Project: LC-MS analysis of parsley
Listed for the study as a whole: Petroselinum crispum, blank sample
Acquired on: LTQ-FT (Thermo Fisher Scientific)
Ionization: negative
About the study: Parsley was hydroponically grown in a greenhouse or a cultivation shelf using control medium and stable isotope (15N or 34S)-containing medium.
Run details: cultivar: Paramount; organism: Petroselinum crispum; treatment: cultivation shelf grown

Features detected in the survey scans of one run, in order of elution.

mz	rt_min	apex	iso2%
609.163	45.77	3.3e4	-
854.253	45.77	2.2e4	-
1189.364	45.77	2.0e4	-
983.343	45.77	2.0e4	-
121.831	45.77	1.7e4	-
368.506	45.77	1.5e4	-
502.506	45.77	1.5e4	-
891.291	45.77	1.3e4	-
345.475	45.77	1.3e4	-
609.171	45.77	1.3e4	-
612.154	45.80	5.7e4	-
1135.325	45.80	5.4e4	-
489.198	45.80	3.6e4	-
1007.342	45.80	3.3e4	-
1053.349	45.80	2.8e4	-
609.119	45.80	1.6e4	-
708.063	45.80	1.6e4	-
855.258	45.84	3.7e4	-
427.125	45.84	3.3e4	-
1175.348	45.84	2.6e4	-
981.328	45.84	1.9e4	-
885.267	45.87	1.8e4	-
781.183	45.87	1.7e4	-
709.071	45.87	1.4e4	-
829.257	45.90	1.7e4	-
607.297	45.94	5.8e4	-
633.167	45.94	1.5e4	-
655.245	45.94	1.4e4	-
781.220	45.94	1.3e4	-
457.135	45.98	3.0e4	-
565.193	45.98	1.8e4	-
677.013	45.98	1.5e4	-
791.278	45.98	1.4e4	-
717.240	45.98	1.3e4	-
459.151	46.02	4.1e4	-
1142.298	46.02	1.7e4	-
463.255	46.02	1.2e4	-
860.221	46.05	3.9e4	-
549.220	46.05	1.3e4	-
1051.297	46.09	6.6e4	19
691.262	46.09	1.9e4	-
614.132	46.09	1.7e4	-
1069.359	46.09	1.6e4	46
1157.804	46.09	1.4e4	-
577.178	46.12	1.9e4	-
469.135	46.12	1.6e4	-
565.155	46.12	1.5e4	-
875.226	46.12	1.5e4	-
1172.307	46.12	1.2e4	-
629.127	46.16	3.0e4	37
1297.443	46.16	2.3e4	-
1223.289	46.16	1.7e4	58
690.912	46.16	1.6e4	-
722.193	46.19	5.7e4	-
727.172	46.19	4.3e4	-
1316.355	46.19	2.0e4	-
1281.391	46.19	1.9e4	-
1250.308	46.19	1.6e4	-
884.245	46.19	1.4e4	-
601.178	46.23	5.5e4	-
619.166	46.23	2.1e4	-
507.209	46.27	3.3e4	-
695.219	46.27	2.2e4	-
547.240	46.27	2.1e4	-
509.224	46.27	2.0e4	-
1083.358	46.27	1.6e4	-
877.242	46.27	1.4e4	-
727.224	46.30	3.6e4	13
497.224	46.30	2.4e4	-
1077.367	46.30	1.6e4	-
571.167	46.30	1.3e4	-
601.229	46.30	1.3e4	-
605.188	46.34	1.4e4	-
485.167	46.34	1.4e4	-
853.232	46.37	2.1e4	-
665.136	46.41	4.7e4	-
811.194	46.41	4.0e4	-
571.219	46.41	1.6e4	-
657.219	46.44	3.6e4	-
773.193	46.44	1.8e4	-
505.229	46.48	2.5e4	-
977.323	46.48	2.1e4	-
883.242	46.52	3.6e4	-
325.039	46.52	3.3e4	-
963.316	46.52	3.1e4	-
614.142	46.52	1.8e4	-
721.198	46.52	1.4e4	-
1251.382	46.56	5.4e4	27
816.273	46.56	5.2e4	9
733.235	46.56	4.9e4	-
750.225	46.56	4.2e4	-
919.199	46.56	4.0e4	-
1203.308	46.56	3.8e4	-
687.211	46.56	2.7e4	-
821.251	46.56	2.6e4	-
723.207	46.56	2.1e4	-
607.298	46.56	1.5e4	-
1381.795	46.56	1.5e4	-
789.615	46.56	1.4e4	-
1075.312	46.56	1.3e4	-
1013.278	46.56	1.3e4	-
727.173	46.60	5.4e4	-
1316.356	46.60	2.5e4	33
1295.371	46.60	2.2e4	33
690.919	46.60	1.9e4	-
552.734	46.60	1.6e4	-
981.233	46.63	3.9e4	-
629.128	46.63	3.4e4	-
557.224	46.63	2.0e4	-
869.307	46.63	1.5e4	-
1009.322	46.63	1.4e4	-
1223.291	46.63	1.2e4	-
1167.454	46.67	3.1e4	29
1085.374	46.67	1.7e4	-
973.228	46.67	1.4e4	-
692.067	46.67	1.3e4	-
595.297	46.67	1.3e4	-
1207.375	46.67	1.2e4	-
983.250	46.70	2.0e4	-
1043.364	46.70	1.4e4	-
595.167	46.73	3.9e4	-
589.120	46.73	2.9e4	-
387.072	46.76	3.0e4	-
389.088	46.76	1.5e4	-
589.178	46.76	1.4e4	-
491.213	46.79	6.3e4	-
463.255	46.82	6.9e4	-
563.198	46.82	5.4e4	-
883.303	46.82	3.9e4	12
181.072	46.82	1.6e4	-
692.183	46.82	1.4e4	-
577.287	46.85	3.2e4	-
511.055	46.85	2.5e4	-
1167.323	46.85	1.5e4	-
582.249	46.85	1.4e4	-
489.198	46.88	4.7e4	-
507.082	46.88	2.0e4	-
593.282	46.88	1.6e4	-
690.947	46.88	1.4e4	-
719.219	46.91	3.7e4	-
673.214	46.91	2.7e4	-
614.164	46.91	2.2e4	-
1213.292	46.95	6.3e4	-
1337.381	46.95	3.6e4	36
690.934	46.95	2.0e4	-
552.750	46.95	1.9e4	-
1381.821	46.95	1.6e4	-
748.058	46.95	1.5e4	-
685.198	46.95	1.5e4	-
1139.349	46.95	1.4e4	-
1256.795	46.95	1.3e4	-
1299.795	46.99	6.8e4	-
649.160	46.99	3.4e4	-
605.138	46.99	2.5e4	-
614.172	46.99	2.3e4	-
649.119	46.99	2.2e4	23
931.216	46.99	2.0e4	-
1099.317	46.99	1.9e4	-
749.066	46.99	1.9e4	-
1067.327	46.99	1.9e4	-
449.167	46.99	1.8e4	-
789.643	46.99	1.4e4	-
649.170	46.99	1.4e4	-
1181.432	46.99	1.2e4	-
545.131	47.02	5.9e4	-
573.183	47.02	3.7e4	-
1083.322	47.02	3.0e4	-
1297.335	47.02	2.5e4	-
129.831	47.02	2.2e4	-
1105.307	47.02	1.5e4	-
789.624	47.02	1.3e4	-
614.145	47.06	2.2e4	-
690.909	47.06	2.0e4	-
552.731	47.06	1.8e4	-
1256.294	47.06	1.6e4	-
789.606	47.06	1.4e4	-
999.299	47.10	1.6e4	-
603.194	47.10	1.5e4	-
877.277	47.14	4.6e4	-
1099.223	47.14	3.3e4	-
537.092	47.14	1.4e4	-
459.151	47.17	5.1e4	-
1065.311	47.17	4.9e4	-
981.305	47.17	3.6e4	-
571.219	47.17	1.9e4	-
759.251	47.17	1.6e4	-
457.135	47.17	1.5e4	-
491.156	47.17	1.4e4	-
413.145	47.21	5.7e4	-
801.262	47.21	4.5e4	-
669.203	47.21	3.1e4	-
733.235	47.21	1.6e4	-
617.049	47.21	1.3e4	-
1021.284	47.21	1.3e4	-
505.229	47.24	3.8e4	-
873.304	47.24	2.9e4	-
710.308	47.24	2.7e4	-
745.220	47.24	1.5e4	-
715.209	47.24	1.5e4	-
415.161	47.28	5.7e4	-
371.171	47.28	3.6e4	-
545.188	47.28	3.6e4	-
831.329	47.28	2.9e4	-
979.310	47.28	2.3e4	-
529.139	47.28	2.0e4	-
308.021	47.28	1.8e4	-
605.282	47.28	1.3e4	-
1103.399	47.31	2.7e4	22
659.256	47.31	2.7e4	-
889.241	47.31	1.8e4	-
499.182	47.31	1.7e4	-
637.214	47.31	1.2e4	-
847.267	47.35	6.0e4	-
1143.396	47.35	3.0e4	-
419.192	47.35	1.6e4	-
831.272	47.38	3.8e4	-
1119.337	47.38	3.8e4	19
923.299	47.38	3.1e4	-
491.213	47.38	2.8e4	-
560.141	47.38	2.8e4	-
904.738	47.38	1.6e4	-
565.120	47.38	1.6e4	-
849.285	47.38	1.5e4	-
1159.333	47.41	6.5e4	22
1041.327	47.41	5.0e4	23
494.094	47.41	3.2e4	-
856.267	47.41	3.2e4	-
477.104	47.41	2.3e4	-
790.220	47.41	1.6e4	-
625.214	47.41	1.5e4	-
653.172	47.41	1.5e4	-
861.248	47.41	1.2e4	-
565.172	47.45	6.3e4	-
869.307	47.45	2.1e4	-
763.200	47.45	1.2e4	-
1082.252	47.51	4.8e4	-
627.157	47.51	2.5e4	-
1195.447	47.51	1.9e4	-
733.198	47.51	1.8e4	-
1377.378	47.51	1.7e4	-
899.320	47.51	1.6e4	-
540.120	47.51	1.4e4	-
679.151	47.54	6.5e4	-
909.320	47.54	5.0e4	13
629.172	47.54	4.5e4	-
865.195	47.54	4.2e4	-
575.271	47.54	2.7e4	-
635.162	47.54	1.5e4	-
677.283	47.54	1.4e4	-
743.256	47.57	2.4e4	-
606.141	47.57	2.1e4	-
1190.273	47.57	1.9e4	-
1013.257	47.57	1.6e4	-
573.183	47.57	1.5e4	-
931.217	47.60	2.7e4	-
631.113	47.60	2.3e4	-
1337.379	47.60	2.2e4	-
1329.302	47.60	2.2e4	-
1081.359	47.60	1.9e4	-
935.435	47.60	1.8e4	-
883.253	47.64	2.9e4	-
1033.799	47.64	2.8e4	-
1077.368	47.64	2.3e4	-
419.192	47.64	2.2e4	-
509.225	47.64	2.0e4	-
749.066	47.64	1.8e4	-
647.292	47.64	1.5e4	-
1108.142	47.64	1.3e4	-
887.319	47.64	1.2e4	-
421.081	47.68	3.2e4	-
971.195	47.68	3.0e4	-
599.214	47.68	2.5e4	-
1358.872	47.68	2.4e4	-
1001.175	47.68	2.2e4	-
489.198	47.68	1.5e4	-
1023.336	47.73	3.0e4	-
1214.294	47.73	1.9e4	-
1293.249	47.73	1.9e4	-
1296.273	47.73	1.8e4	-
779.229	47.73	1.7e4	-
1338.385	47.73	1.5e4	-
1104.809	47.77	4.2e4	-
974.172	47.77	4.0e4	-
614.153	47.77	3.8e4	-
1345.823	47.77	2.8e4	-
552.739	47.77	2.7e4	-
1429.883	47.77	1.9e4	-
545.131	47.77	1.7e4	-
651.130	47.77	1.5e4	-
611.610	47.77	1.3e4	-
1301.797	47.81	5.7e4	-
1071.231	47.81	3.0e4	-
482.427	47.81	2.7e4	-
368.501	47.81	2.5e4	-
1001.676	47.81	2.5e4	-
784.166	47.81	2.5e4	-
1255.302	47.81	2.3e4	-
993.759	47.81	2.2e4	-
345.468	47.81	2.1e4	-
1129.235	47.81	1.9e4	-
747.113	47.81	1.7e4	-
425.196	47.81	1.5e4	-
1115.291	47.85	6.4e4	-
1127.651	47.85	6.0e4	-
1122.376	47.85	5.3e4	-
847.074	47.85	5.0e4	-
1125.886	47.85	4.8e4	-
839.174	47.85	4.5e4	-
520.717	47.85	3.8e4	-
517.349	47.85	2.9e4	-
749.429	47.85	2.0e4	-
394.825	47.85	1.7e4	-
649.175	47.85	1.7e4	-
163.829	47.85	1.2e4	-
1120.629	47.89	7.1e4	-
1048.241	47.89	5.1e4	-
481.137	47.89	5.0e4	-
518.840	47.89	4.4e4	-
613.696	47.89	4.3e4	-
129.831	47.89	4.0e4	-
1299.704	47.89	3.4e4	-
1129.419	47.89	2.8e4	-
481.781	47.89	2.6e4	-
559.891	47.89	2.1e4	-
517.473	47.89	1.8e4	-
1304.303	47.89	1.5e4	-
450.226	47.89	1.5e4	-
748.650	47.93	6.5e4	-
1301.241	47.93	6.3e4	-
614.172	47.93	6.0e4	-
552.756	47.93	4.9e4	-
846.078	47.93	4.6e4	-
674.488	47.93	3.8e4	-
1381.836	47.93	3.7e4	-
789.640	47.93	3.5e4	-
559.456	47.93	3.3e4	-
368.506	47.93	3.1e4	-
345.474	47.93	3.0e4	-
649.165	47.93	3.0e4	-
1118.889	47.93	2.7e4	-
449.944	47.93	2.3e4	-
516.730	47.93	2.3e4	-
325.153	47.93	2.2e4	-
1144.289	47.93	2.2e4	-
517.597	47.93	2.1e4	-
451.072	47.93	1.7e4	-
750.993	47.93	1.7e4	-
649.092	47.93	1.6e4	-
646.031	47.93	1.5e4	-
649.047	47.93	1.5e4	-
163.832	47.93	1.4e4	-
974.283	47.93	1.3e4	-
747.097	47.96	7.2e4	-
673.227	47.96	5.8e4	-
690.937	47.96	5.4e4	-
1299.959	47.96	4.8e4	-
483.074	47.96	3.5e4	-
480.495	47.96	3.5e4	-
519.589	47.96	3.3e4	-
1105.479	47.96	3.1e4	-
560.763	47.96	3.1e4	-
1301.209	47.96	2.9e4	-
1108.183	47.96	2.7e4	-
1299.352	47.96	2.6e4	-
745.549	47.96	2.1e4	-
449.382	47.96	1.9e4	-
649.078	47.96	1.5e4	-
975.686	47.96	1.5e4	-
652.279	47.96	1.3e4	-
612.651	47.99	7.3e4	-
1124.128	47.99	6.8e4	-
560.326	47.99	5.6e4	-
690.958	47.99	5.2e4	-
1299.624	47.99	5.1e4	-
671.970	47.99	3.8e4	-
1343.908	47.99	3.2e4	-
615.795	47.99	3.2e4	-
751.777	47.99	3.2e4	-
841.135	47.99	3.0e4	-
565.609	47.99	2.1e4	-
552.768	48.02	4.1e4	-
518.094	48.02	3.5e4	-
516.236	48.02	3.1e4	-
649.170	48.02	2.8e4	-
840.154	48.02	2.5e4	-
1143.287	48.02	2.4e4	-
480.816	48.02	2.2e4	-
527.077	48.02	2.0e4	-
648.946	48.02	1.5e4	-
561.200	48.06	6.2e4	-
1299.958	48.06	6.0e4	-
614.165	48.06	5.9e4	-
518.467	48.06	5.7e4	-
563.837	48.06	5.4e4	-
552.749	48.06	5.0e4	-
610.573	48.06	4.6e4	-
966.131	48.06	3.6e4	-
789.626	48.06	3.6e4	-
845.085	48.06	3.5e4	-
561.638	48.06	3.0e4	-
